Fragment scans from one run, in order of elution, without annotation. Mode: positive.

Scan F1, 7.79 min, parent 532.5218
89.0582 2
89.0665 2
151.0962 58
333.3030 4
473.2651 5
515.4097 2
532.5253 100

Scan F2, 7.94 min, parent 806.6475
184.0728 5
586.5909 1
604.6051 1
623.4991 2
747.4933 1
747.6082 1
777.1084 1
777.6096 1
806.6465 100

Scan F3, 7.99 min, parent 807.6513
146.9806 8
184.0723 36
506.3586 13
587.5932 8
624.4999 24
624.5659 66
624.6152 8
727.5602 20
748.4958 31
748.5597 100
748.6141 27
778.1041 14

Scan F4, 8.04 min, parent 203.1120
83.0013 81
101.0087 100
101.9504 4
102.0957 26
102.1261 26
111.0033 18
119.0196 5
143.0488 25
143.0563 48
161.0664 24
161.0960 19

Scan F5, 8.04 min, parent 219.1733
54.9892 5
56.9675 3
98.9754 100
116.9852 4
133.1005 3
158.9947 7
159.0320 34
177.0430 11
203.1425 11
219.1739 56

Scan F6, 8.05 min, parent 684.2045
147.0656 1
207.0320 2
221.0841 6
266.9984 2
281.0517 3
282.2798 1
295.1022 2
341.0174 18
355.0698 12
359.0302 3
400.9885 2
415.0380 1
429.0885 29
489.0627 1
648.6322 1
651.1436 1
666.6412 7
684.2051 100

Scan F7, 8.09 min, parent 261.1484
54.9871 4
98.9765 100
99.9856 13
140.0024 40
140.9974 21
141.0078 17
158.9721 4
159.0312 33
160.0366 10
177.0465 4
201.0634 25
201.1039 4

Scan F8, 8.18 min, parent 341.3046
57.0728 5
91.0546 6
151.0525 4
152.0627 10
165.0685 5
166.0755 3
167.0836 20
182.0690 5
215.0239 5
228.0921 7
229.0392 18
247.0593 4
267.2683 4
280.9374 6
281.0521 4
285.2770 10
301.1423 46
341.3029 100

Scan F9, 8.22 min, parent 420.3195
86.0964 2
162.9465 17
180.9556 2
184.0772 2
222.0194 5
256.9648 2
264.2689 12
265.2683 2
288.1956 2
300.9863 2
313.0041 2
325.0394 8
338.9719 2
362.3783 3
392.3217 2
411.3152 20
411.8171 10
420.3192 100

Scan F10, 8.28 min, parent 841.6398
184.0728 5
636.5977 1
657.5809 1
658.5819 3
658.6137 1
781.5697 2
782.5701 13
783.5672 1
812.1044 1
823.6893 1
838.9507 1
841.6465 100

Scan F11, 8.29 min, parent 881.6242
640.6010 6
764.5928 19
823.6653 59
881.6249 100

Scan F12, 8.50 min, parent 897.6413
654.6189 4
778.6085 12
780.6115 5
812.6046 2
837.6797 49
839.6860 14
897.6378 100

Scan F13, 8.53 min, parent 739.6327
59.0618 6
282.2784 1
369.3421 1
427.3301 1
556.5081 5
670.6093 1
680.4993 10
703.5576 2
722.6874 1
739.6337 100

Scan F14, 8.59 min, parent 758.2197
147.0650 1
184.0729 6
207.0322 1
221.0844 4
266.9984 1
281.0515 16
295.1035 1
299.0619 3
326.9662 1
341.0184 7
355.0706 6
359.0294 1
369.1231 1
415.0372 6
429.0885 10
503.1085 13
741.1926 1
758.2225 100

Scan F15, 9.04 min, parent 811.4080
184.0729 26
185.0756 3
606.5571 1
628.5312 6
707.5302 2
709.3796 39
752.5287 9
752.5876 1
808.9933 1
811.4039 100

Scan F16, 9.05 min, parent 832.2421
184.0725 4
221.0829 3
239.0949 1
266.9980 1
281.0507 6
295.1035 1
299.0605 1
341.0189 3
355.0688 22
400.9809 1
415.0365 3
429.0891 4
489.0554 1
503.1057 4
577.1250 1
649.5155 5
773.5065 5
832.2369 100

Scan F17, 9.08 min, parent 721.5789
59.0617 3
59.0697 1
347.2975 1
397.2749 13
451.2143 1
580.5374 2
721.5775 100

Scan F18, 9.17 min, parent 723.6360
59.0626 16
341.2139 2
343.2222 2
369.3535 3
398.2844 2
399.2820 3
495.2619 2
551.3273 3
582.5325 2
607.3929 5
640.6262 20
641.5103 1
663.4535 18
663.6279 3
665.6547 4
681.6280 3
706.5037 3
723.6393 100

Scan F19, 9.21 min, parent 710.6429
325.2126 7
341.2060 5
342.2118 5
343.2241 27
367.3354 4
369.3516 55
409.3364 3
411.3440 15
437.3651 8
521.4444 3
549.4880 3
577.5203 15
605.5476 4
674.6776 6
675.6380 4
692.6290 8
692.6926 23
710.6433 100

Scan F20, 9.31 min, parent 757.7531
100.1127 7
184.0730 13
337.2407 31
338.2447 24
355.2519 10
356.2547 9
397.2910 3
398.2952 4
696.5839 6
697.5882 100

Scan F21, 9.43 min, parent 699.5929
105.0022 1
120.9655 1
184.0712 1
321.2362 2
321.2473 1
329.2647 2
357.2847 1
369.3516 2
397.3841 2
429.3052 4
579.5370 19
601.5162 24
639.6840 2
681.5832 2
681.7029 1
682.4854 1
689.5844 8
699.6028 100

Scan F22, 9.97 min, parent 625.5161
161.1323 1
287.2449 1
313.2714 2
337.2736 1
339.2877 3
341.3084 1
589.4777 2
625.5178 100

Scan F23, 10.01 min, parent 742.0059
184.0713 1
576.8494 2
577.8503 25
659.9294 13
739.5957 1
742.0077 100

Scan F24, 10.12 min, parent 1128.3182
221.0845 3
281.0505 3
295.1025 2
299.0663 1
341.0192 2
355.0692 10
369.1212 1
415.0367 1
429.0884 12
503.1055 3
563.0863 1
577.1169 1
597.4885 1
645.4898 1
651.1480 1
901.7258 19
1111.2820 4
1128.3160 100

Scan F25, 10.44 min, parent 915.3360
609.8654 6
610.8723 58
611.8788 62
612.8844 41
613.8903 16
614.8937 2
915.3312 100

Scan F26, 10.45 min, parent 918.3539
611.8818 4
612.8856 24
613.8909 100
614.8965 26
918.3479 97

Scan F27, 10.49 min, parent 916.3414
610.8732 4
611.8795 48
612.8860 43
613.8917 16
614.8951 2
916.3411 100

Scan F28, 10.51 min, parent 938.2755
313.2527 3
591.5343 18
593.5536 2
611.8772 3
612.8853 2
615.5368 2
617.5508 6
619.5632 3
623.5045 2
625.5225 2
637.5149 3
639.5335 14
651.5341 11
653.5500 3
856.7433 4
880.7457 4
921.7896 14
938.2791 100

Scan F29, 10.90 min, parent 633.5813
95.0874 1
123.1164 1
252.2679 1
253.2739 1
264.2686 12
265.2706 9
282.2789 2
283.2816 1
603.6212 1
615.6190 2
633.5789 100

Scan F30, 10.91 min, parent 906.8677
577.5161 75
579.5354 3
591.5294 9
603.5297 5
604.5356 10
605.5479 47
606.5511 14
607.5612 100
608.5704 3
609.5657 5
619.5569 7
633.5762 52
635.5938 6
888.8902 4

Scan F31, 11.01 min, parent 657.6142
121.1020 1
135.1160 1
147.1170 1
149.1307 1
161.1305 1
175.1467 1
189.1627 1
229.1954 1
243.2102 1
257.2215 1
273.2549 1
289.2702 15
369.3508 15
370.3537 10
657.6146 100

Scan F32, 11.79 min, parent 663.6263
239.2359 1
327.0752 1
383.1427 2
439.2030 4
495.2664 12
525.9005 1
526.8973 4
543.9225 3
544.9053 1
551.3292 11
603.3504 1
603.8115 1
603.9806 1
607.3916 13
661.4906 1
663.6291 100

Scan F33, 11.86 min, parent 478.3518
88.0765 12
88.1130 100
478.3516 12

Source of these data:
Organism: Ovis aries
Dose: high
Treatment: gestational BPA
Material: plasma
Title: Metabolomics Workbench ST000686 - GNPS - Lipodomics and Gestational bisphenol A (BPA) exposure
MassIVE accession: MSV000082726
